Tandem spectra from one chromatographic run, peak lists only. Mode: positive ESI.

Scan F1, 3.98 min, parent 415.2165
(103.055,218)
(123.043,361)
(131.047,243)
(131.086,255)
(134.918,168)
(145.066,232)
(147.042,182)
(151.037,999)
(164.074,168)
(165.022,218)
(165.053,249)
(167.072,249)
(169.090,190)
(181.047,285)
(191.074,168)
(193.136,187)
(211.066,224)
(217.080,196)
(230.102,179)
(247.132,252)
(256.128,174)
(264.120,182)

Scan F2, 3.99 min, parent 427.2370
(93.072,337)
(95.083,349)
(107.050,398)
(107.082,643)
(109.103,343)
(111.084,392)
(123.077,595)
(151.041,595)
(162.096,429)
(165.058,374)
(171.109,398)
(181.045,349)
(197.076,386)
(209.078,423)
(211.100,576)
(214.201,374)
(267.120,429)
(299.133,405)
(331.195,423)
(424.249,509)
(425.214,999)
(425.250,619)

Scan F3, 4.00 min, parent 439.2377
(91.056,209)
(98.981,253)
(101.955,228)
(109.068,209)
(136.088,235)
(175.075,367)
(191.089,209)
(195.062,257)
(203.032,305)
(209.080,206)
(214.122,231)
(219.142,213)
(241.136,246)
(249.135,213)
(263.061,206)
(268.161,213)
(283.110,261)
(321.173,213)
(363.177,206)
(395.197,206)
(437.247,764)
(437.285,999)

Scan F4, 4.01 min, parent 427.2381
(109.063,653)
(109.089,546)
(119.086,453)
(121.106,446)
(123.042,715)
(125.101,661)
(151.035,860)
(153.018,753)
(153.088,438)
(169.087,784)
(173.139,469)
(189.126,438)
(207.134,661)
(209.079,646)
(217.105,638)
(241.161,599)
(245.126,438)
(266.115,453)
(267.113,722)
(351.213,453)
(425.216,999)
(427.241,469)

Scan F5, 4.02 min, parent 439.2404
(91.056,175)
(95.083,299)
(111.083,194)
(123.086,185)
(153.092,223)
(159.114,175)
(181.964,175)
(182.101,178)
(217.146,169)
(220.091,270)
(233.068,220)
(270.159,175)
(299.106,213)
(309.211,194)
(322.166,175)
(337.154,175)
(350.198,178)
(419.272,270)
(436.244,465)
(437.218,213)
(437.255,519)
(437.286,999)

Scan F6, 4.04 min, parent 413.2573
(105.071,738)
(106.073,513)
(113.997,522)
(117.057,513)
(121.068,693)
(125.094,657)
(145.099,774)
(149.091,801)
(155.072,540)
(163.107,756)
(167.071,702)
(171.104,576)
(191.105,612)
(193.127,864)
(206.070,576)
(221.175,756)
(223.137,540)
(239.137,558)
(245.133,819)
(251.156,603)
(411.197,999)
(411.257,630)

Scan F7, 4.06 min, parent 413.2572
(91.055,670)
(99.046,999)
(109.062,670)
(113.058,701)
(123.040,829)
(149.040,691)
(153.053,585)
(155.081,872)
(167.109,978)
(169.102,808)
(172.076,606)
(183.098,861)
(196.089,595)
(197.080,819)
(204.085,585)
(209.113,914)
(231.153,585)
(245.147,989)
(273.086,648)
(291.120,744)
(411.201,819)
(411.215,701)

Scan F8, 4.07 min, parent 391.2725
(101.093,456)
(103.052,418)
(120.056,353)
(139.864,337)
(149.018,456)
(150.047,472)
(157.086,673)
(171.102,386)
(179.075,337)
(181.046,521)
(181.086,359)
(189.111,500)
(203.128,467)
(213.111,679)
(217.140,429)
(227.125,999)
(245.139,738)
(262.120,874)
(373.226,445)
(374.220,375)
(375.298,353)
(389.198,532)

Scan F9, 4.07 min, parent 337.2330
(63.972,149)
(97.082,155)
(105.066,149)
(107.048,187)
(141.028,155)
(142.081,140)
(145.099,178)
(153.073,140)
(157.100,158)
(167.064,231)
(170.971,152)
(184.101,152)
(192.074,137)
(197.048,140)
(197.089,155)
(253.137,175)
(291.170,184)
(292.148,143)
(297.094,164)
(319.191,193)
(321.168,143)
(335.182,999)

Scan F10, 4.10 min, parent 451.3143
(112.853,117)
(136.057,155)
(151.111,158)
(165.085,150)
(245.133,122)
(249.141,124)
(251.125,203)
(267.155,120)
(295.154,135)
(305.174,143)
(317.171,129)
(335.182,999)
(336.189,257)
(349.195,208)
(375.219,117)
(377.193,236)
(393.228,218)
(394.232,192)
(405.229,122)
(433.259,446)
(434.263,119)
(449.250,656)

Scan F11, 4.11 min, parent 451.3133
(123.079,167)
(150.074,176)
(151.073,197)
(161.092,291)
(167.068,230)
(175.109,188)
(177.094,162)
(180.110,212)
(249.108,172)
(251.129,268)
(289.163,190)
(305.164,202)
(309.167,190)
(335.185,999)
(336.192,259)
(350.208,186)
(394.231,242)
(405.218,183)
(431.236,188)
(433.255,665)
(434.259,315)
(449.247,757)

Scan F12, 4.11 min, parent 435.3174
(66.004,312)
(123.045,292)
(145.101,384)
(147.084,292)
(149.098,312)
(157.097,420)
(163.040,446)
(181.053,307)
(191.075,328)
(191.102,379)
(195.137,323)
(197.964,302)
(249.139,302)
(251.124,804)
(263.126,579)
(319.152,328)
(324.108,323)
(362.238,343)
(377.230,477)
(417.258,656)
(419.264,348)
(433.218,999)

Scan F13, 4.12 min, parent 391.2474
(45.904,343)
(93.069,435)
(123.082,368)
(125.054,313)
(135.080,355)
(147.079,570)
(152.991,368)
(173.131,319)
(184.091,325)
(195.120,337)
(215.124,502)
(217.132,398)
(241.080,319)
(245.102,319)
(250.155,441)
(263.174,331)
(277.149,361)
(319.161,319)
(337.116,325)
(373.199,484)
(375.223,368)
(389.193,999)

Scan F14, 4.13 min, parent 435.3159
(72.940,392)
(123.047,580)
(173.134,736)
(177.086,520)
(190.973,385)
(195.095,466)
(234.080,486)
(249.139,392)
(251.126,473)
(293.129,405)
(319.154,479)
(335.179,500)
(347.230,459)
(377.190,513)
(415.199,567)
(415.237,486)
(417.232,513)
(418.220,506)
(418.277,588)
(419.238,662)
(433.251,999)
(433.334,432)

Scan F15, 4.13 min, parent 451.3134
(107.088,218)
(143.083,246)
(147.037,191)
(157.100,201)
(165.094,223)
(245.139,218)
(251.125,356)
(252.124,256)
(291.158,259)
(295.139,191)
(307.114,186)
(309.164,507)
(310.169,259)
(319.186,191)
(333.203,186)
(335.179,961)
(336.186,248)
(377.195,193)
(393.224,326)
(415.242,186)
(433.255,999)
(449.250,914)

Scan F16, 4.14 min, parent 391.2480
(50.895,500)
(101.061,467)
(105.067,548)
(109.066,492)
(119.090,459)
(123.044,540)
(126.080,476)
(131.081,757)
(134.048,500)
(145.097,524)
(155.085,443)
(158.070,443)
(161.094,451)
(165.018,427)
(191.105,701)
(193.124,492)
(199.128,492)
(216.182,427)
(239.090,451)
(269.096,467)
(373.190,959)
(389.200,999)

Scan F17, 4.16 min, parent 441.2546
(97.093,163)
(124.045,222)
(125.093,204)
(139.138,160)
(157.080,289)
(158.103,176)
(165.071,157)
(171.098,212)
(177.123,165)
(191.075,163)
(197.077,465)
(211.096,421)
(228.134,188)
(245.138,258)
(249.147,201)
(253.105,284)
(261.110,715)
(262.115,152)
(267.124,999)
(292.124,152)
(381.199,176)
(439.239,165)

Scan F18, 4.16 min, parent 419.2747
(93.071,158)
(97.098,137)
(107.086,170)
(111.080,150)
(121.065,181)
(125.095,479)
(139.074,244)
(153.093,164)
(157.085,308)
(171.100,598)
(213.112,961)
(217.062,136)
(227.129,947)
(228.134,158)
(229.130,201)
(231.123,632)
(245.137,999)
(246.147,164)
(261.108,139)
(383.206,308)
(401.216,280)
(401.254,195)

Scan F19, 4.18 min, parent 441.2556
(82.946,202)
(109.065,394)
(111.079,353)
(121.069,303)
(121.106,205)
(153.102,198)
(157.085,283)
(165.125,198)
(169.125,192)
(175.110,235)
(197.075,296)
(211.092,232)
(231.126,256)
(245.142,246)
(249.150,252)
(253.106,316)
(261.109,999)
(265.143,215)
(267.120,538)
(421.208,273)
(438.245,242)
(439.227,303)

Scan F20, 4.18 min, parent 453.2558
(95.056,105)
(117.074,92)
(119.049,107)
(125.094,96)
(139.091,90)
(145.105,82)
(153.132,83)
(173.095,82)
(193.095,102)
(205.122,122)
(209.076,579)
(212.102,87)
(245.137,99)
(249.147,90)
(251.125,185)
(309.164,133)
(335.183,185)
(351.223,85)
(433.258,397)
(435.225,105)
(450.247,247)
(451.265,999)

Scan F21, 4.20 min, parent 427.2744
(107.086,453)
(109.069,229)
(123.079,553)
(125.097,441)
(137.103,229)
(147.051,261)
(149.095,389)
(156.088,225)
(171.104,510)
(175.076,257)
(175.116,221)
(202.129,225)
(211.095,646)
(212.098,317)
(217.142,999)
(227.126,281)
(239.090,413)
(245.143,493)
(247.067,225)
(267.122,654)
(413.230,313)
(425.232,273)

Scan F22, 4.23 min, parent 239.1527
(45.989,31)
(63.954,22)
(69.058,24)
(78.100,26)
(83.118,28)
(87.050,28)
(88.010,25)
(104.946,22)
(104.995,24)
(105.034,999)
(105.889,28)
(106.034,103)
(107.042,24)
(123.044,30)
(135.045,27)
(141.068,29)
(163.076,320)
(164.076,54)
(171.034,25)
(200.104,27)
(211.069,29)
(235.103,28)

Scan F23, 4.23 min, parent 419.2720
(125.097,194)
(139.078,117)
(145.065,119)
(157.085,301)
(158.082,120)
(161.062,141)
(167.039,159)
(167.066,258)
(171.102,463)
(211.148,135)
(213.111,524)
(214.115,178)
(227.127,999)
(228.131,200)
(231.123,321)
(245.138,345)
(261.111,184)
(280.150,125)
(383.192,125)
(401.220,398)
(402.216,130)
(417.225,109)

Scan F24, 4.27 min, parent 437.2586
(71.019,144)
(117.070,193)
(119.087,217)
(123.046,156)
(128.062,134)
(149.128,166)
(150.062,144)
(163.108,222)
(216.106,137)
(219.139,134)
(223.100,147)
(253.105,178)
(321.183,139)
(357.418,139)
(368.178,156)
(377.168,139)
(377.225,144)
(417.215,147)
(419.241,227)
(434.251,164)
(435.236,999)
(435.254,713)

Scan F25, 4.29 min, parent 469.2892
(91.057,335)
(107.085,497)
(117.069,329)
(119.090,329)
(121.100,341)
(125.100,556)
(135.077,413)
(145.028,353)
(148.056,371)
(161.110,341)
(167.108,383)
(171.101,604)
(180.100,353)
(183.117,335)
(193.101,353)
(261.110,610)
(269.046,347)
(307.194,353)
(309.152,371)
(335.168,407)
(361.142,341)
(467.258,999)

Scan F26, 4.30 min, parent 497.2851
(56.006,178)
(62.048,183)
(86.991,181)
(105.071,240)
(123.049,243)
(123.082,215)
(163.115,217)
(165.089,344)
(165.125,262)
(233.132,212)
(249.112,229)
(251.129,229)
(261.110,999)
(275.177,237)
(321.161,195)
(339.097,192)
(385.174,175)
(435.236,206)
(437.175,217)
(494.276,181)
(495.279,519)
(495.317,282)

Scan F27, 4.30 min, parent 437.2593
(61.994,94)
(91.053,91)
(105.073,107)
(120.840,94)
(131.081,141)
(148.143,91)
(163.077,94)
(165.092,141)
(167.068,133)
(191.059,138)
(197.062,94)
(209.113,91)
(227.129,128)
(231.136,138)
(242.144,92)
(259.100,99)
(344.145,96)
(377.224,123)
(417.249,104)
(419.261,104)
(434.253,97)
(435.263,999)

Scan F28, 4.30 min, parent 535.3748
(107.085,239)
(121.061,227)
(181.096,242)
(189.093,250)
(249.148,221)
(252.087,221)
(267.154,224)
(290.210,469)
(291.114,253)
(309.165,224)
(319.148,274)
(335.181,230)
(335.225,320)
(379.205,221)
(419.211,233)
(471.244,221)
(474.248,221)
(477.277,221)
(489.290,320)
(517.277,242)
(532.290,311)
(533.305,999)

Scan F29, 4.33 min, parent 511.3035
(105.071,386)
(109.066,574)
(135.081,348)
(141.094,463)
(147.115,449)
(163.074,314)
(163.908,333)
(165.089,598)
(185.124,430)
(203.109,531)
(213.041,381)
(235.088,319)
(267.120,999)
(267.156,396)
(281.076,343)
(291.117,328)
(324.156,343)
(465.251,348)
(491.278,564)
(508.207,367)
(509.241,526)
(509.297,622)

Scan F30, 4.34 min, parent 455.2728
(93.072,75)
(97.100,100)
(105.069,64)
(107.088,121)
(109.099,104)
(125.096,82)
(137.100,74)
(153.088,92)
(157.094,100)
(171.102,246)
(172.111,110)
(211.094,732)
(212.099,115)
(227.062,78)
(245.138,451)
(249.107,74)
(255.111,80)
(267.120,999)
(268.122,196)
(285.131,102)
(338.176,83)
(452.266,94)

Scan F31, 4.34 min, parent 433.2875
(93.068,31)
(95.083,36)
(97.102,151)
(107.085,221)
(109.102,39)
(125.096,219)
(126.100,33)
(135.080,66)
(153.090,112)
(171.102,920)
(172.107,80)
(189.114,55)
(227.129,994)
(228.133,187)
(245.138,999)
(246.140,111)
(247.138,52)
(397.220,114)
(398.217,41)
(415.233,104)
(416.237,57)
(431.219,35)

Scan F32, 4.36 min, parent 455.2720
(97.099,157)
(115.057,163)
(125.095,377)
(134.115,144)
(145.099,135)
(171.102,269)
(201.124,133)
(207.081,127)
(211.094,999)
(212.098,256)
(223.161,123)
(224.121,188)
(227.057,135)
(245.140,372)
(267.120,730)
(267.158,144)
(268.121,254)
(285.126,135)
(437.219,188)
(448.078,127)
(453.198,146)
(453.260,152)

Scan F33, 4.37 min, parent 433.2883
(93.069,38)
(97.102,90)
(107.085,149)
(117.069,51)
(125.097,186)
(135.082,51)
(139.113,37)
(143.107,57)
(157.080,44)
(171.102,551)
(172.103,59)
(185.116,41)
(189.112,79)
(227.128,999)
(228.131,157)
(245.139,597)
(246.142,122)
(373.224,35)
(397.222,95)
(398.221,71)
(415.230,100)
(416.236,37)

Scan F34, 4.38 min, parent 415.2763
(81.906,107)
(93.070,114)
(97.104,169)
(107.085,306)
(108.088,117)
(110.071,98)
(119.089,106)
(121.096,116)
(125.096,399)
(126.100,138)
(135.078,158)
(136.048,96)
(147.148,101)
(154.096,132)
(163.044,114)
(163.075,96)
(171.102,999)
(172.047,94)
(172.104,132)
(189.115,104)
(220.126,102)
(227.126,807)

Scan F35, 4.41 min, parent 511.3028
(109.101,384)
(121.066,431)
(149.098,328)
(157.100,507)
(184.072,364)
(193.158,268)
(223.116,316)
(225.102,296)
(227.065,280)
(241.121,396)
(241.152,280)
(245.134,304)
(259.126,292)
(267.121,999)
(268.119,284)
(293.172,304)
(324.154,375)
(327.163,312)
(435.275,352)
(508.349,320)
(509.264,375)
(509.314,435)

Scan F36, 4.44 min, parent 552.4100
(163.073,118)
(195.119,118)
(225.124,124)
(227.133,110)
(239.124,123)
(251.125,120)
(263.131,114)
(265.135,139)
(290.209,999)
(291.212,220)
(293.180,115)
(299.123,108)
(307.155,163)
(335.176,151)
(349.196,115)
(351.174,119)
(382.258,184)
(534.307,122)
(549.298,192)
(549.348,163)
(550.318,181)
(550.383,179)

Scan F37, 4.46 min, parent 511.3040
(109.102,432)
(119.087,491)
(121.100,748)
(133.060,444)
(135.117,526)
(149.056,520)
(149.093,415)
(163.108,526)
(167.071,508)
(184.073,999)
(197.969,426)
(207.095,461)
(223.086,578)
(225.072,526)
(239.102,485)
(267.126,782)
(351.210,467)
(435.272,479)
(441.202,590)
(441.259,456)
(509.273,648)
(509.290,993)

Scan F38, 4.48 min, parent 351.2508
(93.067,578)
(95.071,470)
(109.068,480)
(123.046,558)
(124.995,529)
(135.080,539)
(137.098,627)
(149.135,539)
(169.099,578)
(174.085,519)
(181.064,480)
(203.075,500)
(213.047,470)
(219.048,549)
(223.071,588)
(259.103,568)
(274.201,607)
(275.134,490)
(290.197,500)
(315.114,490)
(333.194,627)
(349.202,999)

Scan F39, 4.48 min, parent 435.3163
(102.089,123)
(148.086,104)
(183.110,177)
(227.130,165)
(229.126,123)
(237.155,99)
(245.143,163)
(249.145,154)
(251.122,148)
(268.215,106)
(278.840,101)
(281.076,141)
(345.204,118)
(389.230,101)
(405.274,99)
(411.474,103)
(414.226,101)
(417.226,104)
(417.259,251)
(418.268,220)
(433.220,425)
(433.253,999)

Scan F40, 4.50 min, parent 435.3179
(91.058,236)
(137.099,270)
(139.115,386)
(159.116,266)
(179.044,279)
(181.048,231)
(189.131,236)
(206.110,240)
(226.132,244)
(233.116,304)
(247.136,322)
(249.142,317)
(277.145,270)
(331.072,257)
(337.182,227)
(378.235,352)
(390.232,227)
(405.162,236)
(417.258,442)
(418.236,231)
(433.217,527)
(433.255,999)

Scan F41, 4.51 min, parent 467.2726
(99.011,328)
(123.048,453)
(129.067,344)
(131.086,529)
(149.089,333)
(161.093,469)
(185.133,322)
(206.118,448)
(211.094,661)
(233.126,322)
(245.127,999)
(261.113,426)
(265.137,382)
(267.114,481)
(281.139,404)
(289.134,338)
(347.191,328)
(367.178,458)
(447.273,360)
(448.234,333)
(464.263,333)
(465.273,934)

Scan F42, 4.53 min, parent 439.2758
(93.039,227)
(95.052,297)
(105.068,409)
(107.048,219)
(123.083,215)
(149.094,231)
(163.118,446)
(175.070,219)
(182.114,227)
(185.132,281)
(213.172,219)
(220.206,244)
(233.117,223)
(235.123,248)
(247.136,297)
(268.123,223)
(280.150,285)
(297.162,231)
(383.252,318)
(392.242,239)
(436.278,999)
(437.246,434)

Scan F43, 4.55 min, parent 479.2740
(105.069,236)
(109.064,254)
(131.093,214)
(133.103,317)
(161.097,251)
(163.112,335)
(177.017,217)
(177.123,240)
(215.139,298)
(264.191,217)
(267.159,295)
(279.158,214)
(301.183,313)
(305.133,225)
(305.175,217)
(321.162,306)
(391.195,228)
(392.738,221)
(417.215,280)
(461.245,262)
(477.246,800)
(477.282,999)

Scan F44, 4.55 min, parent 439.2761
(111.046,149)
(130.072,196)
(171.075,238)
(183.111,146)
(217.155,254)
(218.054,157)
(233.114,225)
(235.127,170)
(238.251,217)
(242.113,154)
(250.156,298)
(253.142,183)
(257.151,144)
(261.078,149)
(271.149,165)
(295.150,144)
(299.167,162)
(364.877,160)
(418.303,180)
(436.272,999)
(437.205,162)
(437.272,332)

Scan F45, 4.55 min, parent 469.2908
(109.101,404)
(111.044,378)
(125.091,397)
(133.098,506)
(150.137,378)
(154.199,371)
(161.127,391)
(171.079,480)
(171.097,602)
(171.115,378)
(175.072,416)
(175.146,474)
(179.111,775)
(181.077,461)
(207.102,557)
(208.098,570)
(225.110,384)
(227.131,435)
(256.135,371)
(261.111,448)
(267.123,397)
(467.276,999)

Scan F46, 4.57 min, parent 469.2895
(97.118,268)
(107.086,259)
(127.080,247)
(138.031,238)
(139.110,259)
(143.084,326)
(151.074,397)
(151.108,347)
(163.104,330)
(196.134,272)
(199.150,242)
(223.141,305)
(241.118,268)
(253.158,322)
(279.161,272)
(281.156,297)
(323.739,272)
(329.081,251)
(449.267,322)
(453.333,334)
(467.258,999)
(467.293,556)

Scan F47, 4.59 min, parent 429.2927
(62.095,429)
(105.068,586)
(106.870,462)
(109.029,462)
(119.051,446)
(133.103,627)
(137.097,462)
(141.061,553)
(147.078,999)
(161.074,462)
(165.094,438)
(177.092,619)
(183.141,438)
(199.073,487)
(203.185,446)
(209.122,429)
(237.092,471)
(245.136,438)
(263.136,462)
(301.086,446)
(315.177,446)
(410.277,438)

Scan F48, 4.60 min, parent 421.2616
(98.995,143)
(123.037,136)
(135.082,141)
(157.104,131)
(184.117,128)
(185.790,141)
(191.146,138)
(193.090,131)
(205.057,138)
(211.096,213)
(227.156,128)
(228.140,141)
(233.115,866)
(237.169,128)
(248.231,143)
(249.109,220)
(321.168,254)
(365.219,143)
(402.246,136)
(403.240,182)
(419.192,143)
(419.237,999)

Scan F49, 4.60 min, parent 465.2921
(94.056,366)
(109.064,516)
(131.087,405)
(145.104,353)
(159.082,457)
(175.111,522)
(177.176,372)
(190.128,366)
(201.779,366)
(243.169,614)
(267.160,405)
(275.061,366)
(304.203,392)
(305.127,562)
(321.132,568)
(321.175,424)
(365.255,516)
(381.106,437)
(405.222,555)
(419.302,411)
(445.236,483)
(463.267,999)

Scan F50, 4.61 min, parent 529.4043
(105.070,519)
(107.084,428)
(119.084,565)
(123.051,491)
(125.094,999)
(143.086,548)
(153.093,440)
(177.123,417)
(227.126,616)
(243.123,508)
(245.067,422)
(247.095,468)
(249.152,645)
(275.128,497)
(277.180,479)
(291.160,428)
(385.188,411)
(427.245,411)
(445.256,519)
(527.258,491)
(527.290,862)
(527.324,548)

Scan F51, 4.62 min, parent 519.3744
(107.081,218)
(111.082,263)
(125.092,220)
(135.080,220)
(141.094,220)
(159.082,336)
(161.103,314)
(171.101,250)
(191.108,279)
(215.139,234)
(221.108,266)
(293.165,231)
(313.162,234)
(332.191,381)
(333.167,387)
(333.198,457)
(335.180,277)
(361.199,242)
(363.209,247)
(377.182,226)
(501.309,226)
(517.282,999)

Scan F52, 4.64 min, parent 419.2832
(109.066,565)
(121.041,278)
(151.050,308)
(162.096,303)
(171.898,278)
(193.076,399)
(207.133,272)
(210.126,278)
(226.027,283)
(227.126,999)
(246.139,353)
(261.201,298)
(267.162,293)
(284.980,283)
(286.170,293)
(353.279,298)
(376.261,373)
(401.197,388)
(401.232,333)
(417.222,661)
(417.229,515)
(417.247,494)

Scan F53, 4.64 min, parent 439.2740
(97.099,366)
(105.068,401)
(121.095,408)
(123.079,394)
(135.079,394)
(145.104,408)
(147.080,415)
(152.105,436)
(161.090,647)
(163.118,436)
(169.086,935)
(170.109,492)
(213.100,401)
(225.146,429)
(245.136,570)
(248.200,380)
(276.061,373)
(304.148,380)
(327.219,373)
(330.815,401)
(436.282,457)
(437.283,999)

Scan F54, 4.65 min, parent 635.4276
(111.084,325)
(121.103,296)
(125.094,574)
(135.082,417)
(167.105,328)
(181.099,339)
(195.106,317)
(200.144,350)
(201.087,303)
(227.129,749)
(245.136,421)
(248.137,350)
(294.174,396)
(307.187,357)
(335.184,478)
(377.196,467)
(393.204,303)
(433.230,378)
(475.252,296)
(600.326,296)
(619.294,300)
(633.355,999)

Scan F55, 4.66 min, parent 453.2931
(105.067,492)
(125.097,456)
(135.117,430)
(137.063,343)
(145.066,512)
(153.055,461)
(165.085,389)
(173.094,333)
(181.123,399)
(183.103,410)
(187.109,415)
(209.117,589)
(211.099,517)
(213.163,343)
(223.137,410)
(227.126,389)
(243.042,338)
(245.135,389)
(265.142,825)
(267.114,661)
(433.242,364)
(451.264,999)

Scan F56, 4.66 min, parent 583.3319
(95.049,292)
(123.079,289)
(125.095,243)
(153.085,266)
(208.101,272)
(211.095,305)
(227.129,282)
(267.133,282)
(267.160,243)
(281.138,344)
(337.203,260)
(347.186,279)
(393.225,285)
(395.161,571)
(395.201,295)
(409.184,373)
(423.197,535)
(424.197,405)
(453.240,331)
(563.369,260)
(580.353,850)
(581.354,999)

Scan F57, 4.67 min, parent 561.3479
(97.097,372)
(125.060,581)
(155.108,403)
(157.085,824)
(193.119,372)
(199.094,778)
(213.115,912)
(227.128,885)
(231.118,361)
(307.193,395)
(309.155,365)
(363.217,391)
(369.189,387)
(373.187,429)
(387.202,589)
(402.220,406)
(407.206,372)
(445.253,452)
(447.275,543)
(505.316,562)
(545.335,524)
(559.320,999)

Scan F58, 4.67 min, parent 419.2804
(75.031,516)
(97.079,533)
(103.060,449)
(105.069,533)
(109.102,466)
(133.011,474)
(135.080,618)
(149.120,466)
(151.113,601)
(153.068,457)
(165.074,440)
(167.070,483)
(171.099,711)
(175.106,525)
(193.126,449)
(227.125,999)
(228.140,491)
(233.117,525)
(236.114,508)
(259.138,542)
(306.145,474)
(417.236,787)

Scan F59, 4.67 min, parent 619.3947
(109.064,298)
(123.081,368)
(125.096,634)
(133.101,380)
(135.079,472)
(149.092,289)
(171.100,914)
(199.097,419)
(211.133,277)
(213.108,324)
(227.127,999)
(228.139,307)
(245.138,342)
(273.145,312)
(321.162,298)
(395.201,351)
(397.222,395)
(413.215,466)
(415.229,280)
(431.229,383)
(601.295,292)
(617.359,607)

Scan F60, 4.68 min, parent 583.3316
(107.085,381)
(109.066,454)
(125.058,400)
(125.096,427)
(153.091,440)
(197.076,713)
(197.135,372)
(211.097,609)
(227.132,690)
(249.178,354)
(257.150,354)
(263.138,381)
(325.111,377)
(349.205,363)
(395.173,513)
(409.185,954)
(465.265,472)
(522.295,363)
(523.333,431)
(580.355,904)
(581.294,472)
(581.359,999)

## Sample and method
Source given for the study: LapTop
Acquired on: maXis
Study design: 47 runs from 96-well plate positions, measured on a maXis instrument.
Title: LapTop v2
Repository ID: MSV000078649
